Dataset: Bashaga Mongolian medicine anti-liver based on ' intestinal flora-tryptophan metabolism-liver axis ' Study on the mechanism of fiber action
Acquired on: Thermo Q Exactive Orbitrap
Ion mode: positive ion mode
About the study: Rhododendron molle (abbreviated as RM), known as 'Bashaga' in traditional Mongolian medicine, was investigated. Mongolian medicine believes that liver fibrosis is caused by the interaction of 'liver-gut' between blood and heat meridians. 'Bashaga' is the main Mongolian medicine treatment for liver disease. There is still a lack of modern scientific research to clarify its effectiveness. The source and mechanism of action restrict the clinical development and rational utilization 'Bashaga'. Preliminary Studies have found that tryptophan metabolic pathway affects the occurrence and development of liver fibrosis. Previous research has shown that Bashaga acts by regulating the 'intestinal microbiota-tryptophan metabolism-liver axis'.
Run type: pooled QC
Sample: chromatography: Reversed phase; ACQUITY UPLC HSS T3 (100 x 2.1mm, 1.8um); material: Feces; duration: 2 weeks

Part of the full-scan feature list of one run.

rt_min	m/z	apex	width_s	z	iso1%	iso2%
8.90	457.3679	5.3e5	11	-	-	-
8.90	177.1276	5.2e5	9	-	-	-
8.90	123.1171	5.2e5	11	-	-	-
8.90	109.1017	5.1e5	13	-	-	-
8.90	397.3467	4.4e5	15	-	-	-
8.90	498.3225	4.2e5	9	-	-	-
8.90	173.1327	3.9e5	13	-	-	-
8.90	503.3347	3.9e5	13	-	-	-
8.90	515.3716	3.8e5	13	-	-	-
8.90	501.3562	3.8e5	9	-	-	-
8.90	217.1590	3.4e5	13	-	-	-
8.90	151.1483	3.4e5	11	-	-	-
8.90	381.3152	3.3e5	13	-	-	-
8.90	349.2353	3.0e5	11	-	-	-
8.90	191.1433	2.9e5	11	-	-	-
8.90	505.3510	2.9e5	22	-	-	-
8.90	471.3455	2.5e5	9	-	-	-
8.90	417.2435	2.5e5	17	-	-	-
8.90	365.3202	2.4e5	9	-	-	-
8.90	215.9835	2.1e5	19	-	-	-
8.90	309.2425	1.8e5	9	-	-	-
8.90	459.3097	1.8e5	15	-	-	-
8.90	131.0857	1.7e5	28	-	-	-
8.94	556.4055	1.8e6	9	1	28	-
8.94	697.5219	1.7e6	6	-	-	-
8.94	245.1901	1.0e6	9	-	-	-
8.94	219.1745	1.0e6	13	-	-	-
8.94	203.1797	1.0e6	11	-	-	-
8.94	349.2739	1.0e6	13	1	35	-
8.94	531.3661	9.8e5	9	-	-	-
8.94	497.3607	9.5e5	11	-	-	-
8.94	175.1484	7.8e5	9	-	-	-
8.94	357.2788	7.6e5	13	1	31	-
8.94	573.4081	7.5e5	11	-	-	-
8.94	331.2630	7.4e5	9	-	-	-
8.94	647.4499	7.4e5	11	-	-	-
8.94	313.2525	7.0e5	6	-	-	-
8.94	217.1953	6.3e5	11	-	-	-
8.94	207.1746	6.0e5	13	-	-	-
8.94	193.1590	5.8e5	9	-	-	-
